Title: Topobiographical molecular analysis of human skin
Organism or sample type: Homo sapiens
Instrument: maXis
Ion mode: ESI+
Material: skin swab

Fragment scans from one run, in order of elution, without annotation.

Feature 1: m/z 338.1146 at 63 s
183.102 / 100, 309.115 / 96, 177.089 / 88, 258.056 / 84, 135.960 / 80, 152.994 / 80, 206.101 / 80, 258.935 / 76

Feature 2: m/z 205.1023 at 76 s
188.071 / 100, 189.074 / 23, 146.058 / 22, 115.053 / 14, 118.064 / 11, 159.090 / 11, 144.079 / 10, 130.065 / 8, 119.069 / 6, 145.082 / 6, 117.057 / 5, 155.061 / 5, 132.080 / 5, 142.066 / 5, 170.058 / 4, 129.054 / 3, 140.080 / 3, 141.974 / 3, 143.075 / 3, 143.999 / 3, 145.930 / 3, 190.029 / 3

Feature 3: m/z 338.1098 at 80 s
338.107 / 100, 168.076 / 21, 133.016 / 20, 223.103 / 17

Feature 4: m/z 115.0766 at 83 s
98.070 / 100, 113.093 / 100, 115.077 / 100, 113.060 / 96, 98.963 / 88, 110.976 / 83, 96.081 / 79, 97.993 / 79

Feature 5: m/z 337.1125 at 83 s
335.166 / 100, 183.091 / 36, 335.225 / 36, 278.061 / 34, 256.067 / 31

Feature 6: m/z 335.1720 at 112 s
335.170 / 100, 231.172 / 57, 167.069 / 53, 197.999 / 45, 168.076 / 43, 150.054 / 41, 284.983 / 39

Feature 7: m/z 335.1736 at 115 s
335.169 / 100, 150.065 / 23, 137.059 / 21, 168.074 / 17, 188.127 / 17, 314.155 / 17, 270.178 / 16, 100.971 / 15, 120.082 / 15, 149.059 / 15, 160.095 / 15, 185.115 / 15, 293.088 / 15, 309.063 / 15, 253.025 / 14

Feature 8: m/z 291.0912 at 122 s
139.040 / 100, 123.044 / 44, 233.071 / 32, 147.041 / 26, 165.053 / 24, 140.042 / 17, 151.040 / 15, 207.061 / 11, 251.081 / 11, 252.083 / 10, 181.048 / 10, 137.028 / 9, 248.040 / 9, 152.041 / 9, 153.056 / 9, 211.060 / 9, 230.149 / 8, 147.120 / 8, 151.084 / 8, 152.071 / 8, 187.062 / 8, 287.007 / 8

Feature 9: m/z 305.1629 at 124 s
137.060 / 100, 287.149 / 35, 282.001 / 32, 287.203 / 32, 132.998 / 29, 171.100 / 27, 227.112 / 24, 139.074 / 23, 180.056 / 23, 192.902 / 23, 303.153 / 23, 138.063 / 22, 210.099 / 22, 235.061 / 22, 247.133 / 22, 204.008 / 21, 187.062 / 20, 205.097 / 20, 215.099 / 20, 285.111 / 20, 122.039 / 19, 221.040 / 15

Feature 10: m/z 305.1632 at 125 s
137.059 / 100, 271.166 / 21, 220.108 / 20, 110.067 / 17, 152.066 / 17, 155.124 / 17, 181.002 / 17, 246.990 / 17, 94.042 / 16, 193.081 / 16, 263.953 / 16, 113.056 / 15, 159.098 / 15, 252.121 / 15, 258.030 / 15, 123.043 / 14, 221.052 / 14, 303.187 / 14, 138.062 / 13, 122.034 / 12, 249.044 / 10

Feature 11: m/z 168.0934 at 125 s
149.118 / 100, 168.092 / 74, 117.091 / 21, 150.121 / 19, 131.106 / 18, 151.072 / 16, 132.059 / 14, 150.972 / 12, 112.047 / 12, 126.030 / 10, 132.103 / 10, 139.073 / 10, 111.980 / 9, 96.995 / 9, 152.115 / 9, 141.054 / 7

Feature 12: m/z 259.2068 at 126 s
156.138 / 100, 257.247 / 32, 157.141 / 18, 149.126 / 14, 214.062 / 11, 190.125 / 10, 143.095 / 9, 105.034 / 9, 99.048 / 9, 159.147 / 9, 149.060 / 8, 137.059 / 8, 247.227 / 8, 103.074 / 7, 234.023 / 7, 257.099 / 7, 102.052 / 7, 173.153 / 7, 183.105 / 7, 187.171 / 7, 197.926 / 7, 252.049 / 7

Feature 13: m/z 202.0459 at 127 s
202.043 / 100, 131.059 / 19, 175.031 / 11, 104.053 / 5, 140.106 / 5, 143.999 / 3, 143.057 / 3, 132.063 / 3, 200.204 / 2, 156.133 / 2, 176.034 / 2, 200.148 / 2, 170.067 / 2, 158.114 / 2, 163.947 / 2, 115.977 / 2

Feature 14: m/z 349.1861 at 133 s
349.183 / 100, 186.087 / 13, 153.052 / 12, 185.081 / 11, 106.039 / 6, 230.173 / 6, 326.836 / 6, 167.067 / 6, 212.127 / 6, 292.061 / 6, 281.144 / 5

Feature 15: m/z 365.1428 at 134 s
167.070 / 100, 277.839 / 94, 363.163 / 80, 141.111 / 77, 225.050 / 74, 213.046 / 63, 269.062 / 63, 191.989 / 60, 311.054 / 60, 145.027 / 57, 152.098 / 54, 157.071 / 54, 250.080 / 54, 320.046 / 54, 299.087 / 37

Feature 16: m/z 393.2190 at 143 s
391.199 / 100, 206.127 / 69, 148.988 / 67, 223.103 / 67, 329.164 / 67, 136.067 / 64, 209.081 / 64, 347.196 / 64, 349.701 / 64, 187.043 / 59, 389.271 / 59, 105.032 / 56, 234.029 / 56, 335.217 / 56, 178.135 / 51, 214.048 / 51, 227.077 / 51, 274.944 / 51, 330.050 / 51, 140.959 / 49, 193.087 / 49, 203.033 / 49

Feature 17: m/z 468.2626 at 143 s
283.146 / 100, 391.113 / 77, 237.000 / 71, 409.026 / 71, 135.049 / 68, 187.076 / 68, 298.144 / 68, 407.712 / 68, 311.026 / 65, 91.064 / 61, 280.121 / 61, 290.087 / 61, 328.689 / 61, 337.099 / 61, 445.079 / 61, 455.261 / 45

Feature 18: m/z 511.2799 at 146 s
281.131 / 100, 283.156 / 94, 492.293 / 77, 107.053 / 74, 268.159 / 69, 270.996 / 63, 290.131 / 63, 301.153 / 63, 357.240 / 63, 479.101 / 63, 176.109 / 60, 340.934 / 60, 341.173 / 57, 448.811 / 57, 467.140 / 57, 480.046 / 57, 115.126 / 54, 128.986 / 54, 133.085 / 54, 285.178 / 54, 297.159 / 54, 322.176 / 54

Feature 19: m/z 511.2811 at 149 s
165.032 / 100, 149.063 / 96, 203.007 / 96, 266.115 / 92, 185.088 / 87, 255.021 / 87, 412.314 / 87, 479.135 / 87, 491.299 / 87, 245.084 / 83, 260.162 / 83, 468.352 / 79, 337.098 / 71

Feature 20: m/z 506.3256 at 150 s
489.292 / 100, 490.291 / 48, 177.110 / 19, 133.085 / 16, 491.297 / 14, 340.024 / 10, 233.102 / 9, 324.153 / 8, 247.074 / 8, 251.152 / 8, 445.171 / 8, 291.161 / 8, 439.092 / 8, 168.099 / 7, 189.113 / 7, 278.174 / 7, 319.129 / 7, 405.087 / 7, 444.127 / 7, 90.065 / 7, 268.201 / 7, 445.267 / 7

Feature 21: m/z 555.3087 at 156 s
337.102 / 100, 535.327 / 27, 181.050 / 24, 239.088 / 23, 338.103 / 22, 151.070 / 18, 179.118 / 16, 223.071 / 16, 123.046 / 15, 256.013 / 15, 275.082 / 15, 165.066 / 14, 195.028 / 14, 383.199 / 14, 127.036 / 14, 189.020 / 14, 297.194 / 14, 534.305 / 14, 207.064 / 13, 240.099 / 13, 284.165 / 13, 468.150 / 13

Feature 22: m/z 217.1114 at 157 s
173.081 / 100, 217.107 / 88, 155.071 / 81, 111.044 / 43, 199.096 / 16, 174.086 / 12, 101.060 / 8, 156.074 / 8, 201.091 / 8, 183.108 / 7, 189.089 / 7, 115.976 / 6, 137.099 / 6, 195.052 / 6, 115.053 / 5, 142.097 / 5, 172.137 / 5, 112.048 / 5, 137.064 / 5, 127.086 / 5, 129.092 / 5, 91.054 / 4

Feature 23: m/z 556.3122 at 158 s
337.106 / 100, 338.109 / 63, 181.047 / 35, 552.761 / 22, 151.072 / 21, 279.050 / 21, 323.130 / 21, 339.172 / 21, 178.093 / 20, 320.989 / 20, 151.041 / 19, 520.979 / 19, 154.977 / 18, 274.100 / 18, 387.030 / 17, 481.174 / 17, 482.164 / 17, 514.979 / 17, 229.076 / 17, 251.090 / 17, 133.083 / 16, 207.101 / 16

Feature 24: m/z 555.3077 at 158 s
337.102 / 100, 338.108 / 23, 181.053 / 18, 153.056 / 13, 232.019 / 12, 431.130 / 12, 303.991 / 12, 445.221 / 12, 225.020 / 11, 511.026 / 11, 550.912 / 11, 162.068 / 11, 300.166 / 11, 308.160 / 11, 325.097 / 11, 366.140 / 11, 478.126 / 11, 155.141 / 10, 230.982 / 10, 233.126 / 10, 287.105 / 10, 315.131 / 10

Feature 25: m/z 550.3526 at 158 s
533.314 / 100, 534.316 / 37, 337.107 / 23, 338.105 / 15, 133.084 / 14, 489.291 / 11, 277.163 / 11, 535.323 / 8, 167.070 / 7, 177.057 / 7, 215.129 / 7, 233.138 / 7, 267.156 / 7, 327.188 / 7, 391.112 / 7, 526.994 / 7, 527.489 / 7, 548.726 / 7, 221.083 / 7, 283.172 / 7, 451.139 / 7, 526.509 / 7

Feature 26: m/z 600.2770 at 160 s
249.112 / 100, 267.123 / 47, 250.116 / 28, 187.074 / 22, 268.135 / 14, 204.076 / 12, 269.133 / 12, 221.121 / 10, 251.125 / 10, 171.078 / 10, 233.074 / 9, 151.034 / 9, 564.698 / 8, 189.091 / 8, 231.110 / 8, 184.091 / 8, 207.095 / 8, 525.026 / 8, 219.099 / 7, 411.079 / 7, 539.031 / 7, 116.057 / 7

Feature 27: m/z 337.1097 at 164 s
337.105 / 100, 204.085 / 8, 244.095 / 8, 293.034 / 7, 179.004 / 7, 237.126 / 7, 279.186 / 7, 277.147 / 6, 287.078 / 6, 317.929 / 6, 335.215 / 5

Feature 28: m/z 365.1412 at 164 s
243.108 / 100, 167.068 / 84, 121.047 / 65, 151.040 / 63, 315.163 / 58, 123.039 / 56, 159.113 / 51, 211.068 / 49, 273.094 / 49, 321.174 / 49, 337.127 / 49, 117.096 / 47, 221.050 / 47, 320.163 / 47, 107.086 / 44, 363.203 / 44, 345.158 / 42

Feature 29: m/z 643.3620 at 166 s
624.384 / 100, 454.273 / 77, 536.652 / 77, 184.080 / 74, 367.214 / 71, 505.124 / 68, 358.187 / 65, 640.362 / 65, 253.161 / 61, 327.944 / 61, 379.177 / 61, 347.146 / 52, 381.190 / 52, 433.050 / 45, 622.371 / 42, 641.227 / 42

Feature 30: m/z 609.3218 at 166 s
303.054 / 100, 365.131 / 66, 267.155 / 47, 590.325 / 45, 433.221 / 44, 510.788 / 41, 298.096 / 37, 546.823 / 37, 160.068 / 36, 227.064 / 34, 526.115 / 34, 209.986 / 33, 219.104 / 33, 466.100 / 33, 592.950 / 33, 300.124 / 30, 523.110 / 30, 607.237 / 28, 607.360 / 20
